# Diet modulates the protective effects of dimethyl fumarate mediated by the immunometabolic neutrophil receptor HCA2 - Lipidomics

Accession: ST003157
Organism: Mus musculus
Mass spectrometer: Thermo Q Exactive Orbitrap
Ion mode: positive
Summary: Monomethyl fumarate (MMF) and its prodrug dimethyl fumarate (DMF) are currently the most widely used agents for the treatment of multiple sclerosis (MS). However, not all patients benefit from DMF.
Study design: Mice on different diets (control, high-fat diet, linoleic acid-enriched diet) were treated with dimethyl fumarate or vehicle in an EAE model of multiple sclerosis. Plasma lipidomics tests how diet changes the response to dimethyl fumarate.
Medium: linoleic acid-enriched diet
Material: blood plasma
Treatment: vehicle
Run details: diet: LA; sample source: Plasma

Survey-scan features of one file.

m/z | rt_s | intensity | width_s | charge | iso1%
996.800 | 1199 | 1.4e6 | 11 | 1 | 65
1676.395 | 1199 | 1.0e6 | 25 | 1 | 94
1439.442 | 1199 | 7.5e5 | 11 | 1 | 137
1001.756 | 1199 | 6.8e5 | 11 | - | -
1096.909 | 1199 | 6.2e5 | 11 | 1 | 79
1752.426 | 1199 | 5.2e5 | 17 | 1 | 124
1778.442 | 1199 | 5.1e5 | 16 | 1 | 100
444.929 | 1199 | 2.1e5 | 25 | - | -
951.740 | 1201 | 9.5e6 | 14 | 1 | 70
967.716 | 1201 | 8.9e5 | 11 | 1 | 68
950.799 | 1201 | 3.6e5 | 11 | - | -
1051.907 | 1201 | 3.5e5 | 11 | - | -
664.457 | 1201 | 2.9e5 | 25 | - | -
1099.914 | 1201 | 2.7e5 | 16 | - | -
910.807 | 1205 | 4.0e6 | 16 | 1 | 65
915.762 | 1205 | 3.9e6 | 16 | 1 | 53
936.822 | 1205 | 3.1e6 | 14 | 1 | 66
1702.413 | 1205 | 1.2e6 | 14 | - | -
913.725 | 1205 | 5.9e5 | 14 | 1 | 62
661.555 | 1205 | 3.7e5 | 14 | - | -
1804.462 | 1205 | 3.5e5 | 14 | 1 | 148
944.700 | 1205 | 2.3e5 | 16 | - | -
852.854 | 1205 | 2.0e5 | 25 | - | -
1755.448 | 1207 | 1.8e6 | 8 | - | -
571.471 | 1207 | 6.7e5 | 14 | - | -
1678.409 | 1210 | 4.9e6 | 16 | 1 | 76
893.679 | 1210 | 3.9e6 | 16 | 1 | 53
1653.397 | 1210 | 3.9e6 | 10 | - | -
1647.442 | 1210 | 3.7e6 | 11 | 1 | 99
1704.420 | 1210 | 3.0e6 | 21 | - | -
934.782 | 1210 | 1.9e6 | 18 | - | -
1075.915 | 1210 | 1.9e6 | 21 | 1 | 66
935.785 | 1210 | 1.8e6 | 13 | - | -
1049.898 | 1210 | 1.5e6 | 27 | - | -
1029.657 | 1210 | 1.5e6 | 16 | - | -
597.487 | 1210 | 8.0e5 | 19 | - | -
803.710 | 1212 | 7.5e6 | 13 | 1 | 56
777.698 | 1212 | 6.6e6 | 8 | 1 | 52
815.654 | 1212 | 5.8e6 | 11 | 1 | 42
821.678 | 1212 | 3.9e6 | 11 | - | -
841.667 | 1212 | 3.8e6 | 19 | 1 | 85
867.668 | 1212 | 3.4e6 | 11 | 1 | 69
836.741 | 1212 | 3.0e6 | 11 | - | -
1673.457 | 1212 | 2.9e6 | 13 | 1 | 154
1619.353 | 1212 | 2.5e6 | 11 | - | -
858.751 | 1215 | 5.3e6 | 19 | 1 | 72
846.837 | 1215 | 4.1e6 | 16 | - | -
493.424 | 1215 | 3.2e6 | 13 | - | -
1593.340 | 1215 | 2.2e6 | 11 | - | -
862.763 | 1215 | 2.1e6 | 16 | - | -
977.755 | 1215 | 1.9e6 | 16 | 1 | 52
916.797 | 1215 | 1.5e6 | 19 | - | -
1644.361 | 1215 | 1.4e6 | 11 | 1 | 149
256.299 | 1215 | 6.5e5 | 30 | - | -
1675.471 | 1218 | 9.7e6 | 14 | 1 | 118
829.728 | 1218 | 4.2e6 | 14 | - | -
830.732 | 1218 | 3.6e6 | 11 | - | -
1705.427 | 1218 | 2.9e6 | 21 | - | -
789.637 | 1218 | 2.6e6 | 16 | - | -
919.698 | 1218 | 2.0e6 | 16 | - | -
1699.476 | 1218 | 2.0e6 | 16 | 1 | 136
1725.482 | 1218 | 1.9e6 | 19 | 1 | 129
439.377 | 1218 | 1.8e6 | 11 | - | -
1671.375 | 1218 | 1.5e6 | 11 | - | -
884.769 | 1220 | 8.4e6 | 16 | 1 | 68
1706.440 | 1220 | 7.5e6 | 17 | 1 | 95
1701.485 | 1220 | 4.4e6 | 16 | 1 | 106
846.686 | 1220 | 3.8e6 | 14 | - | -
1730.435 | 1220 | 2.3e6 | 24 | 1 | 118
868.688 | 1220 | 1.9e6 | 11 | - | -
1751.503 | 1220 | 1.4e6 | 22 | 1 | 124
942.808 | 1220 | 1.2e6 | 19 | - | -
910.784 | 1223 | 6.9e6 | 17 | 1 | 58
934.858 | 1223 | 3.2e6 | 8 | 1 | 55
916.846 | 1223 | 2.9e6 | 8 | 1 | 68
999.820 | 1223 | 2.2e6 | 22 | - | -
1756.451 | 1223 | 2.1e6 | 11 | 1 | 123
956.837 | 1223 | 2.0e6 | 8 | - | -
920.821 | 1223 | 6.2e5 | 17 | - | -
894.809 | 1223 | 5.9e5 | 17 | - | -
1782.472 | 1226 | 2.1e6 | 11 | 1 | 128
649.518 | 1226 | 2.0e6 | 11 | - | -
943.714 | 1226 | 1.8e6 | 11 | - | -
915.741 | 1226 | 1.7e6 | 14 | - | -
969.731 | 1226 | 1.5e6 | 9 | 1 | 54
914.791 | 1226 | 1.2e6 | 14 | - | -
1777.519 | 1226 | 1.2e6 | 11 | 1 | 130
1803.534 | 1226 | 1.1e6 | 11 | 1 | 107
866.831 | 1226 | 1.1e6 | 14 | 1 | 55
884.840 | 1226 | 9.0e5 | 14 | 1 | 59
1616.398 | 1226 | 8.8e5 | 11 | - | -
758.568 | 1226 | 4.9e5 | 14 | - | -
741.679 | 1226 | 4.8e5 | 11 | - | -
813.693 | 1229 | 1.2e7 | 11 | 1 | 59
855.744 | 1229 | 4.5e6 | 19 | 1 | 58
563.503 | 1229 | 4.2e6 | 14 | - | -
535.471 | 1229 | 3.0e6 | 14 | - | -
893.700 | 1229 | 2.9e6 | 14 | 1 | 64
509.456 | 1229 | 2.8e6 | 11 | - | -
1668.427 | 1229 | 2.6e6 | 11 | 1 | 121
561.487 | 1229 | 2.6e6 | 11 | - | -
752.711 | 1229 | 2.2e6 | 11 | - | -
872.681 | 1229 | 1.9e6 | 17 | - | -
1808.485 | 1229 | 1.8e6 | 11 | 1 | 116
1642.413 | 1229 | 1.6e6 | 11 | 1 | 104
1663.484 | 1229 | 1.5e6 | 11 | 1 | 95
945.716 | 1229 | 1.5e6 | 11 | - | -
758.671 | 1229 | 1.5e6 | 9 | - | -
1050.929 | 1229 | 1.4e6 | 11 | - | -
590.521 | 1229 | 1.1e6 | 11 | - | -
535.506 | 1229 | 9.6e5 | 11 | - | -
1032.914 | 1229 | 8.8e5 | 11 | - | -
1829.547 | 1229 | 4.2e5 | 11 | - | -
865.725 | 1232 | 9.9e6 | 14 | 1 | 57
964.853 | 1232 | 7.7e6 | 11 | - | -
1758.473 | 1232 | 7.6e6 | 11 | 1 | 118
1732.458 | 1232 | 6.4e6 | 17 | 1 | 124
787.677 | 1232 | 6.3e6 | 14 | 1 | 59
938.840 | 1232 | 5.6e6 | 14 | - | -
943.792 | 1232 | 3.8e6 | 11 | - | -
1753.520 | 1232 | 3.6e6 | 11 | 1 | 117
1694.444 | 1232 | 2.9e6 | 11 | 1 | 114
1727.500 | 1232 | 2.9e6 | 19 | 1 | 125
1720.457 | 1232 | 2.7e6 | 11 | 1 | 113
1746.472 | 1232 | 1.6e6 | 11 | 1 | 127
565.519 | 1232 | 1.6e6 | 14 | - | -
538.491 | 1232 | 9.4e5 | 14 | - | -
814.801 | 1232 | 8.2e5 | 11 | - | -
1077.930 | 1234 | 1.0e7 | 14 | 1 | 74
1784.487 | 1234 | 8.3e6 | 11 | 1 | 123
936.799 | 1234 | 8.2e6 | 11 | 1 | 64
599.503 | 1234 | 7.1e6 | 22 | 1 | 40
979.771 | 1234 | 7.0e6 | 8 | 1 | 66
1810.505 | 1234 | 6.4e6 | 8 | - | -
1779.535 | 1234 | 4.9e6 | 8 | 1 | 119
1805.549 | 1234 | 4.3e6 | 8 | - | -
1000.831 | 1234 | 3.9e6 | 14 | 1 | 67
1836.517 | 1234 | 2.8e6 | 8 | - | -
891.740 | 1234 | 2.7e6 | 8 | - | -
920.718 | 1234 | 2.2e6 | 11 | - | -
941.755 | 1234 | 1.9e6 | 8 | - | -
971.729 | 1234 | 1.7e6 | 11 | - | -
1831.563 | 1234 | 1.6e6 | 8 | - | -
963.818 | 1234 | 9.4e5 | 11 | - | -
968.826 | 1234 | 6.4e5 | 14 | - | -
625.518 | 1237 | 7.2e6 | 11 | 1 | 39
1715.502 | 1237 | 5.7e6 | 16 | 1 | 137
1812.516 | 1237 | 4.9e6 | 19 | - | -
1051.913 | 1237 | 4.8e6 | 13 | 1 | 78
1741.519 | 1237 | 3.9e6 | 8 | - | -
630.618 | 1237 | 1.4e6 | 11 | - | -
1691.502 | 1240 | 1.2e7 | 16 | 1 | 117
1729.521 | 1240 | 8.7e6 | 11 | 1 | 148
1755.535 | 1240 | 8.6e6 | 19 | 1 | 120
890.795 | 1240 | 5.7e6 | 11 | - | -
1703.506 | 1240 | 4.2e6 | 11 | 1 | 137
869.698 | 1240 | 3.6e6 | 16 | - | -
631.564 | 1240 | 3.2e6 | 11 | - | -
1678.492 | 1240 | 2.8e6 | 11 | - | -
831.747 | 1242 | 1.3e7 | 11 | 1 | 62
1609.505 | 1242 | 8.6e6 | 10 | 1 | 76
823.677 | 1242 | 5.9e6 | 10 | - | -
805.726 | 1242 | 4.0e6 | 8 | - | -
921.714 | 1242 | 3.4e6 | 13 | 1 | 64
875.674 | 1242 | 3.4e6 | 10 | - | -
1606.413 | 1245 | 1.0e7 | 10 | 1 | 103
875.717 | 1245 | 8.7e6 | 16 | - | -
1781.552 | 1245 | 8.3e6 | 10 | 1 | 92
580.538 | 1245 | 8.2e6 | 11 | - | -
1614.462 | 1245 | 5.7e6 | 10 | - | -
1787.504 | 1245 | 5.2e6 | 19 | - | -
916.808 | 1245 | 4.7e6 | 13 | 1 | 43
339.288 | 1245 | 2.0e6 | 19 | - | -
948.734 | 1245 | 1.8e6 | 13 | - | -
955.771 | 1248 | 1.2e7 | 16 | 1 | 55
874.875 | 1248 | 1.2e7 | 16 | 1 | 65
1807.564 | 1248 | 4.5e6 | 21 | 1 | 134
1813.524 | 1248 | 3.4e6 | 21 | - | -
547.471 | 1248 | 3.0e6 | 16 | - | -
651.534 | 1248 | 2.4e6 | 19 | - | -
1833.575 | 1248 | 1.3e6 | 21 | - | -
938.816 | 1250 | 9.4e6 | 14 | 1 | 54
1002.848 | 1250 | 7.7e6 | 11 | 1 | 85
895.714 | 1250 | 3.9e6 | 19 | 1 | 52
868.848 | 1250 | 2.6e6 | 14 | - | -
886.857 | 1250 | 2.5e6 | 14 | - | -
917.756 | 1250 | 1.5e6 | 24 | - | -
1719.530 | 1253 | 6.2e6 | 16 | 1 | 117
1694.520 | 1253 | 6.0e6 | 19 | 1 | 56
964.832 | 1253 | 2.5e6 | 11 | - | -
1722.554 | 1253 | 1.8e6 | 11 | - | -
655.564 | 1253 | 1.4e6 | 11 | - | -
1809.582 | 1256 | 1.3e7 | 8 | 1 | 124
909.791 | 1256 | 1.0e7 | 8 | 1 | 61
992.885 | 1256 | 8.6e6 | 11 | 1 | 64
841.725 | 1256 | 8.2e6 | 11 | - | -
1745.549 | 1256 | 6.3e6 | 14 | - | -
966.869 | 1256 | 5.0e6 | 11 | - | -
537.487 | 1256 | 4.9e6 | 14 | - | -
1771.566 | 1256 | 4.8e6 | 11 | - | -
973.740 | 1256 | 3.5e6 | 11 | - | -
537.523 | 1259 | 1.1e7 | 9 | - | -
941.832 | 1259 | 6.0e6 | 16 | - | -
1578.340 | 1261 | 1.1e7 | 14 | 1 | 111
903.744 | 1261 | 8.3e6 | 19 | - | -
1065.932 | 1261 | 3.5e6 | 17 | - | -
937.872 | 1264 | 8.6e6 | 8 | 1 | 66
1547.367 | 1264 | 5.7e6 | 11 | - | -
577.471 | 1264 | 4.9e6 | 16 | - | -
897.731 | 1264 | 4.5e6 | 11 | 1 | 53
367.335 | 1267 | 3.6e6 | 13 | - | -
676.602 | 1267 | 2.8e6 | 19 | - | -
1081.951 | 1267 | 1.8e6 | 24 | - | -
313.273 | 1267 | 1.4e6 | 27 | - | -
1523.370 | 1269 | 1.2e7 | 11 | 1 | 122
829.726 | 1269 | 1.1e7 | 11 | 1 | 60
523.471 | 1269 | 9.8e6 | 11 | - | -
1528.323 | 1269 | 9.5e6 | 8 | - | -
1498.357 | 1269 | 8.3e6 | 8 | - | -
607.565 | 1269 | 4.2e6 | 11 | 1 | 60
1554.337 | 1272 | 9.6e6 | 8 | 1 | 103
1079.944 | 1272 | 4.0e6 | 35 | - | -
919.832 | 1272 | 3.3e6 | 16 | - | -
1021.919 | 1272 | 2.5e6 | 11 | - | -
980.862 | 1275 | 1.3e7 | 14 | 1 | 75
1346.177 | 1275 | 9.1e6 | 11 | 1 | 116
959.800 | 1275 | 8.9e6 | 25 | - | -
372.360 | 1275 | 7.6e6 | 16 | - | -
895.771 | 1275 | 7.4e6 | 11 | - | -
591.535 | 1275 | 6.0e6 | 11 | - | -
341.047 | 1275 | 5.3e6 | 11 | - | -
340.796 | 1275 | 5.2e6 | 8 | - | -
617.549 | 1275 | 4.5e6 | 24 | - | -
592.537 | 1275 | 3.8e6 | 11 | - | -
299.273 | 1275 | 2.9e6 | 11 | - | -
565.518 | 1275 | 2.2e6 | 14 | - | -
2714.325 | 1275 | 2.2e6 | 11 | - | -
897.778 | 1275 | 1.6e6 | 14 | - | -
2040.734 | 1278 | 1.0e7 | 11 | 1 | 152
563.540 | 1278 | 6.4e6 | 19 | 1 | 40
942.848 | 1278 | 5.5e6 | 14 | 1 | 69
305.247 | 1278 | 2.8e6 | 16 | - | -
652.601 | 1278 | 1.8e6 | 14 | - | -
565.555 | 1280 | 1.3e7 | 8 | - | -
1325.191 | 1280 | 9.6e6 | 16 | - | -
509.492 | 1280 | 7.2e6 | 11 | - | -
834.791 | 1280 | 4.4e6 | 11 | - | -
1552.405 | 1283 | 1.3e7 | 8 | - | -
912.798 | 1283 | 7.9e6 | 11 | - | -
961.817 | 1283 | 3.9e6 | 16 | - | -
857.756 | 1286 | 1.2e7 | 11 | - | -
982.878 | 1286 | 1.0e7 | 11 | 1 | 62
1287.169 | 1286 | 4.9e6 | 11 | 1 | 92
2535.330 | 1288 | 6.6e6 | 11 | 1 | 77
1916.709 | 1288 | 6.0e6 | 14 | 1 | 172
1942.722 | 1288 | 5.5e6 | 16 | - | -
1328.203 | 1288 | 4.5e6 | 11 | - | -
944.862 | 1288 | 2.7e6 | 27 | - | -
635.597 | 1288 | 1.6e6 | 36 | - | -
923.799 | 1288 | 1.4e6 | 24 | - | -
2566.292 | 1288 | 1.4e6 | 14 | - | -
2591.324 | 1288 | 8.5e5 | 14 | - | -
287.273 | 1291 | 1.3e7 | 16 | 1 | 23
1220.127 | 1291 | 1.1e7 | 8 | 1 | 108
1943.723 | 1291 | 1.1e7 | 16 | 1 | 97
257.226 | 1291 | 8.0e6 | 16 | - | -
273.257 | 1291 | 7.2e6 | 14 | - | -
313.288 | 1291 | 6.7e6 | 16 | 1 | 24
259.242 | 1291 | 6.6e6 | 16 | - | -
919.850 | 1291 | 5.3e6 | 19 | - | -
299.273 | 1291 | 4.5e6 | 14 | - | -
1243.115 | 1291 | 4.1e6 | 11 | - | -
2560.342 | 1291 | 3.2e6 | 11 | 1 | 193
261.257 | 1291 | 2.7e6 | 19 | - | -
327.304 | 1291 | 2.6e6 | 16 | - | -
738.698 | 1291 | 1.9e6 | 11 | - | -
386.377 | 1291 | 1.8e6 | 16 | - | -
271.241 | 1291 | 1.7e6 | 28 | - | -
301.288 | 1291 | 1.6e6 | 41 | - | -
1194.112 | 1294 | 8.3e6 | 11 | 1 | 79
1968.730 | 1294 | 5.2e6 | 19 | 1 | 165
1864.668 | 1294 | 2.8e6 | 11 | 1 | 148
752.747 | 1294 | 2.4e6 | 11 | - | -
2015.816 | 1296 | 1.3e7 | 8 | 1 | 128
591.571 | 1296 | 7.5e6 | 19 | 1 | 45
866.817 | 1296 | 6.3e6 | 11 | 1 | 61
1994.747 | 1296 | 5.5e6 | 11 | 1 | 142
862.821 | 1296 | 4.3e6 | 14 | 1 | 67
723.604 | 1296 | 2.1e6 | 11 | - | -
2618.331 | 1296 | 1.6e6 | 11 | - | -
593.586 | 1299 | 8.6e6 | 8 | 1 | 44
815.746 | 1299 | 7.4e6 | 11 | 1 | 65
1355.234 | 1299 | 6.6e6 | 14 | 1 | 98
1952.790 | 1299 | 5.6e6 | 11 | 1 | 97
2020.769 | 1299 | 5.2e6 | 11 | 1 | 127
841.761 | 1299 | 4.9e6 | 11 | 1 | 54
383.366 | 1299 | 4.7e6 | 30 | - | -
1927.780 | 1299 | 4.4e6 | 11 | 1 | 65
963.835 | 1299 | 4.4e6 | 11 | - | -
620.606 | 1299 | 2.6e6 | 11 | - | -
766.764 | 1299 | 1.2e6 | 11 | - | -
867.778 | 1299 | 1.1e6 | 11 | - | -
937.818 | 1302 | 1.3e7 | 17 | 1 | 74
654.619 | 1302 | 9.1e6 | 11 | 1 | 58
1309.163 | 1302 | 8.8e6 | 11 | - | -
1323.170 | 1302 | 5.9e6 | 19 | - | -
1253.185 | 1302 | 5.1e6 | 28 | 1 | 42
1297.158 | 1302 | 4.2e6 | 22 | - | -
984.895 | 1302 | 3.5e6 | 25 | 1 | 69
1076.978 | 1302 | 2.4e6 | 12 | - | -
1920.727 | 1302 | 2.2e6 | 19 | - | -
634.583 | 1302 | 2.0e6 | 25 | - | -
888.838 | 1302 | 1.3e6 | 14 | - | -
372.371 | 1302 | 8.0e5 | 39 | - | -
1279.199 | 1305 | 9.7e6 | 14 | 1 | 71
885.788 | 1305 | 6.3e6 | 9 | - | -
397.382 | 1305 | 6.2e6 | 12 | - | -
946.879 | 1305 | 4.0e6 | 14 | 1 | 61
973.898 | 1305 | 1.2e6 | 17 | - | -
920.863 | 1308 | 5.3e6 | 17 | 1 | 63
806.796 | 1308 | 2.9e6 | 9 | - | -
645.617 | 1308 | 2.5e6 | 19 | - | -
720.661 | 1308 | 2.0e6 | 31 | 1 | 44
679.627 | 1308 | 1.6e6 | 11 | - | -
1320.074 | 1311 | 9.7e6 | 11 | - | -
1320.404 | 1311 | 8.2e6 | 11 | - | -
695.652 | 1311 | 6.5e6 | 14 | - | -
674.671 | 1311 | 5.8e6 | 11 | - | -
1968.817 | 1311 | 5.6e6 | 11 | - | -
329.804 | 1311 | 5.0e6 | 11 | - | -
2626.391 | 1311 | 4.0e6 | 8 | - | -
1942.803 | 1311 | 3.2e6 | 20 | - | -
895.851 | 1311 | 2.9e6 | 14 | - | -
1025.988 | 1311 | 1.8e6 | 11 | - | -
780.780 | 1311 | 1.7e6 | 11 | - | -
617.586 | 1311 | 1.4e6 | 25 | - | -
712.645 | 1311 | 1.2e6 | 14 | - | -
901.804 | 1311 | 9.7e5 | 17 | - | -
864.837 | 1313 | 1.3e7 | 11 | 1 | 62
651.607 | 1313 | 7.5e6 | 14 | 1 | 62
287.273 | 1313 | 7.4e6 | 14 | - | -
1983.822 | 1313 | 7.3e6 | 11 | - | -
737.695 | 1313 | 5.9e6 | 14 | 1 | 71
259.242 | 1313 | 4.5e6 | 11 | - | -
257.226 | 1313 | 4.4e6 | 17 | - | -
330.055 | 1313 | 4.3e6 | 11 | - | -
313.288 | 1313 | 3.9e6 | 17 | - | -
894.848 | 1313 | 3.0e6 | 17 | - | -
386.377 | 1313 | 1.8e6 | 14 | - | -
916.869 | 1313 | 1.3e6 | 20 | - | -
524.476 | 1313 | 1.0e6 | 11 | - | -
550.491 | 1313 | 5.2e5 | 20 | - | -
1924.850 | 1316 | 1.2e7 | 8 | - | -
993.936 | 1316 | 8.8e6 | 11 | 1 | 69
2569.407 | 1316 | 7.8e6 | 8 | 1 | 92
1955.811 | 1316 | 7.7e6 | 14 | 1 | 149
1299.252 | 1316 | 6.5e6 | 14 | - | -
2543.390 | 1316 | 4.8e6 | 11 | 1 | 94
869.793 | 1316 | 3.6e6 | 14 | 1 | 59
2600.380 | 1316 | 2.9e6 | 11 | - | -
844.780 | 1316 | 2.7e6 | 11 | - | -
1131.026 | 1316 | 1.2e6 | 11 | - | -
1105.007 | 1316 | 8.4e5 | 22 | - | -
1334.247 | 1319 | 7.7e6 | 23 | 1 | 44
960.895 | 1319 | 7.7e6 | 17 | 1 | 62
647.574 | 1319 | 6.3e6 | 14 | 1 | 52
1929.792 | 1319 | 4.5e6 | 20 | 1 | 116
2575.367 | 1319 | 3.4e6 | 11 | - | -
1916.793 | 1319 | 3.1e6 | 11 | - | -
986.911 | 1319 | 2.6e6 | 20 | 1 | 87
2573.372 | 1319 | 2.1e6 | 11 | - | -
965.852 | 1319 | 1.1e6 | 14 | - | -
1239.170 | 1319 | 1.1e6 | 12 | - | -
908.864 | 1322 | 1.3e7 | 12 | 1 | 64
1281.220 | 1322 | 8.5e6 | 12 | 1 | 85
1905.803 | 1322 | 3.9e6 | 12 | - | -
1936.765 | 1322 | 2.8e6 | 12 | 1 | 146
671.574 | 1322 | 2.6e6 | 23 | - | -
939.835 | 1322 | 2.3e6 | 12 | 1 | 65
1910.753 | 1322 | 1.9e6 | 9 | 1 | 147
1962.776 | 1322 | 1.3e6 | 12 | 1 | 141
1314.280 | 1322 | 1.3e6 | 15 | - | -
913.819 | 1322 | 1.2e6 | 12 | - | -
656.634 | 1322 | 1.2e6 | 12 | - | -
683.650 | 1322 | 9.4e5 | 17 | - | -
968.844 | 1322 | 9.4e5 | 12 | - | -
1985.849 | 1322 | 9.3e5 | 9 | - | -
664.458 | 1322 | 6.3e5 | 33 | - | -
1195.126 | 1324 | 4.6e6 | 9 | 1 | 85
834.828 | 1324 | 2.8e6 | 9 | 1 | 60
1312.190 | 1324 | 2.8e6 | 14 | 1 | 107
645.618 | 1324 | 2.6e6 | 12 | 1 | 56
974.912 | 1324 | 2.5e6 | 14 | 1 | 72
1286.177 | 1324 | 2.5e6 | 12 | 1 | 99
1953.785 | 1324 | 2.1e6 | 9 | - | -
944.902 | 1324 | 2.0e6 | 12 | 1 | 61
1296.163 | 1324 | 1.1e6 | 15 | 1 | 93
840.785 | 1324 | 6.5e5 | 12 | - | -
1000.926 | 1324 | 6.3e5 | 12 | - | -
1012.927 | 1324 | 4.7e5 | 12 | - | -
